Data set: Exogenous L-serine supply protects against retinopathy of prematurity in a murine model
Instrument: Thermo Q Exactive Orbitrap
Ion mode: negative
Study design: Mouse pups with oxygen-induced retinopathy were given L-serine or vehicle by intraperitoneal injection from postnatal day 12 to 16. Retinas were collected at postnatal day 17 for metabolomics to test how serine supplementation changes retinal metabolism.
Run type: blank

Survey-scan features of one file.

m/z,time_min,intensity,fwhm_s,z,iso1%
190.0923,9.94,2.2e4,14,-,-
106.0204,9.94,1.3e4,16,-,-
172.9161,9.94,1.2e4,12,-,-
115.0387,9.94,7.9e3,23,-,-
217.0715,9.94,5.6e3,33,-,-
107.0153,9.94,5.4e3,16,-,-
76.9567,9.94,5.3e3,11,-,-
212.0743,9.96,6.5e3,12,-,-
93.0445,9.96,5.8e3,7,-,-
161.0457,9.98,1.8e4,5,-,-
173.0456,9.98,1.5e4,4,-,-
84.0190,9.98,1.1e4,36,-,-
192.0763,9.98,7.0e3,32,-,-
174.0405,9.98,6.7e3,11,-,-
226.1084,9.98,5.2e3,23,-,-
134.0423,9.98,5.1e3,53,-,-
147.0281,10.05,1.4e4,10,-,-
121.0029,10.05,7.6e3,48,-,-
94.9959,10.08,2.5e4,36,-,-
172.9975,10.08,1.2e4,22,-,-
116.8982,10.10,6.3e3,24,-,-
193.0128,10.10,6.3e3,5,-,-
200.9434,10.10,5.3e3,30,-,-
314.1666,10.10,5.2e3,61,-,-
149.0454,10.12,1.7e4,11,-,-
314.8722,10.12,5.9e3,102,-,-
204.9118,10.15,2.2e4,202,-,-
175.0612,10.15,1.8e4,14,-,-
166.9558,10.15,8.4e3,28,-,-
309.1518,10.15,5.6e3,83,-,-
285.2697,10.15,5.4e3,95,-,-
346.0544,10.17,1.8e4,8,-,-
118.9922,10.17,6.2e3,12,-,-
154.9114,10.17,6.2e3,19,-,-
191.0546,10.28,2.1e4,14,-,-
279.2317,10.28,6.4e3,95,-,-
293.1782,10.28,5.9e3,43,-,-
78.3841,10.28,5.5e3,35,-,-
293.8898,10.31,1.9e4,149,-,-
147.0282,10.31,1.8e4,5,-,-
210.9124,10.31,1.7e4,204,-,-
181.0127,10.35,2.6e4,7,-,-
149.0454,10.35,2.2e4,10,-,-
172.0502,10.35,5.1e3,10,-,-
175.0611,10.37,2.6e4,7,-,-
120.0189,10.37,2.4e4,80,-,-
189.0768,10.37,2.2e4,14,-,-
174.0769,10.37,1.0e4,7,-,-
175.0232,10.37,1.0e4,24,-,-
173.0455,10.37,9.3e3,10,-,-
164.0450,10.37,8.3e3,13,-,-
179.0550,10.37,5.6e3,24,-,-
149.0454,10.45,1.4e4,8,-,-
136.8615,10.45,8.3e3,18,-,-
183.0100,10.45,6.3e3,15,-,-
168.0036,10.45,6.0e3,121,-,-
138.9399,10.45,5.5e3,8,-,-
175.0612,10.47,2.0e4,7,-,-
89.0132,10.47,1.1e4,14,-,-
154.9108,10.47,7.1e3,26,-,-
118.9918,10.47,6.8e3,26,-,-
76.9564,10.47,6.0e3,35,-,-
197.0562,10.47,5.8e3,10,-,-
176.9277,10.49,2.1e4,116,-,-
337.8969,10.49,5.4e3,73,-,-
310.8763,10.52,5.3e3,40,-,-
94.9622,10.54,2.3e4,18,-,-
250.9050,10.54,8.6e3,203,-,-
180.9900,10.54,6.7e3,39,-,-
335.9008,10.54,6.3e3,58,-,-
337.0762,10.54,6.1e3,8,-,-
198.9529,10.54,5.1e3,127,-,-
194.9954,10.56,1.6e4,8,-,-
216.9203,10.56,1.3e4,25,-,-
196.9349,10.56,8.7e3,69,-,-
207.8639,10.56,6.4e3,51,-,-
101.0050,10.58,6.3e3,61,-,-
78.3846,10.58,5.7e3,40,-,-
172.9975,10.61,1.3e4,49,-,-
177.0389,10.61,1.1e4,73,-,-
157.9876,10.61,6.2e3,79,-,-
88.4884,10.63,6.1e3,81,-,-
106.0597,10.63,5.3e3,17,-,-
131.0349,10.65,3.0e4,7,-,-
94.9959,10.65,2.5e4,29,-,-
76.9809,10.65,7.2e3,253,-,-
216.9204,10.68,1.0e4,10,-,-
300.9029,10.68,9.8e3,105,-,-
332.8828,10.68,7.6e3,119,-,-
119.0390,10.68,7.5e3,35,-,-
136.8616,10.68,7.5e3,24,-,-
161.0439,10.70,3.1e4,8,-,-
207.8285,10.70,2.4e4,142,-,-
182.9954,10.70,9.9e3,7,-,-
101.0230,10.70,8.7e3,42,-,-
154.9806,10.70,7.6e3,77,-,-
205.8657,10.72,2.4e4,178,-,-
354.8645,10.72,7.3e3,179,-,-
334.9371,10.75,9.6e3,131,-,-
297.7669,10.75,8.9e3,51,-,-
78.3841,10.75,6.1e3,29,-,-
277.9992,10.75,5.1e3,19,-,-
111.9696,10.77,1.9e4,7,-,-
90.0085,10.77,1.7e4,15,-,-
218.9748,10.77,1.1e4,181,-,-
283.0298,10.77,9.9e3,132,-,-
196.0529,10.77,8.9e3,42,-,-
183.0100,10.77,7.4e3,14,-,-
175.0417,10.77,6.2e3,204,-,-
135.0549,10.77,5.4e3,19,-,-
205.0702,10.79,3.1e4,22,-,-
145.0127,10.79,1.6e4,15,-,-
129.0179,10.79,1.6e4,29,-,-
214.9677,10.79,9.2e3,4,-,-
287.7965,10.79,6.4e3,88,-,-
84.7068,10.79,5.2e3,10,-,-
228.9305,10.82,2.3e4,152,-,-
191.0183,10.82,1.9e4,25,-,-
244.9597,10.82,1.7e4,149,-,-
116.8985,10.82,6.1e3,122,-,-
197.9924,10.84,2.2e4,200,-,-
159.0661,10.84,1.3e4,17,-,-
304.9266,10.84,1.3e4,137,-,-
216.9204,10.84,1.1e4,19,-,-
144.0552,10.84,1.1e4,11,-,-
149.0455,10.84,1.0e4,7,-,-
177.0767,10.84,8.9e3,8,-,-
189.0768,10.84,8.2e3,21,-,-
274.9237,10.84,6.1e3,72,-,-
201.0764,10.84,5.7e3,11,-,-
167.0005,10.84,5.3e3,8,-,-
188.9642,10.86,2.1e4,200,-,-
176.9278,10.86,2.0e4,90,-,-
323.0273,10.86,8.9e3,12,-,-
294.9023,10.86,6.0e3,41,-,-
234.9201,10.88,2.5e4,151,-,-
134.0455,10.88,7.7e3,8,-,-
121.0197,10.88,5.2e3,57,-,-
94.9622,10.91,2.4e4,12,-,-
159.0080,10.91,1.4e4,204,-,-
254.9054,10.91,1.4e4,202,-,-
181.0702,10.91,1.4e4,14,-,-
161.0076,10.91,1.4e4,7,-,-
87.0075,10.91,1.0e4,29,-,-
172.0237,10.91,7.6e3,12,-,-
154.9109,10.91,7.5e3,37,-,-
118.9921,10.91,7.4e3,30,-,-
180.9900,10.91,6.8e3,36,-,-
76.9564,10.91,6.8e3,106,-,-
140.9766,10.91,5.2e3,106,-,-
209.8264,10.93,5.8e3,69,-,-
185.1103,10.93,5.5e3,140,-,-
95.9747,10.93,5.5e3,62,-,-
172.9154,10.95,1.7e4,47,-,-
178.9325,10.95,7.6e3,88,-,-
172.9276,10.98,7.8e3,99,-,-
222.9255,10.98,6.7e3,33,-,-
182.9954,10.98,6.2e3,8,-,-
195.8705,11.00,5.4e3,134,-,-
82.9528,11.02,1.8e4,285,-,-
262.9062,11.02,1.2e4,113,-,-
136.8616,11.02,7.0e3,11,-,-
144.9739,11.02,5.9e3,146,-,-
268.9231,11.05,5.9e3,50,-,-
145.0505,11.07,2.2e4,8,-,-
78.3845,11.07,7.2e3,33,-,-
185.8668,11.09,2.0e4,156,-,-
122.9661,11.09,1.6e4,207,-,-
136.9350,11.09,1.3e4,148,-,-
148.9716,11.09,1.0e4,138,-,-
220.1454,11.09,6.4e3,46,-,-
188.9378,11.11,2.8e4,200,-,-
235.9522,11.11,1.9e4,207,-,-
342.9964,11.11,6.7e3,94,-,-
167.9856,11.11,5.5e3,34,-,-
221.9344,11.11,5.3e3,44,-,-
313.9297,11.14,1.7e4,155,-,-
172.9982,11.14,1.4e4,26,-,-
322.8847,11.14,7.4e3,25,-,-
272.8820,11.14,7.1e3,58,-,-
116.9999,11.14,6.7e3,65,-,-
274.8794,11.14,5.7e3,137,-,-
216.9203,11.16,1.2e4,8,-,-
189.0768,11.16,5.4e3,14,-,-
221.0293,11.18,3.2e4,127,-,-
256.9598,11.18,2.8e4,157,-,-
178.9822,11.18,2.7e4,203,-,-
203.8675,11.18,2.6e4,160,-,-
221.7991,11.18,1.9e4,10,-,-
294.7639,11.18,1.8e4,75,-,-
134.8646,11.18,1.6e4,5,-,-
223.7971,11.18,1.5e4,16,-,-
184.9929,11.18,1.0e4,129,-,-
225.7944,11.18,8.5e3,19,-,-
224.8020,11.18,6.7e3,7,-,-
178.9614,11.18,6.6e3,30,-,-
159.8853,11.18,5.6e3,37,-,-
137.9036,11.18,5.5e3,10,-,-
208.8341,11.18,5.3e3,50,-,-
152.0582,11.21,2.3e4,21,-,-
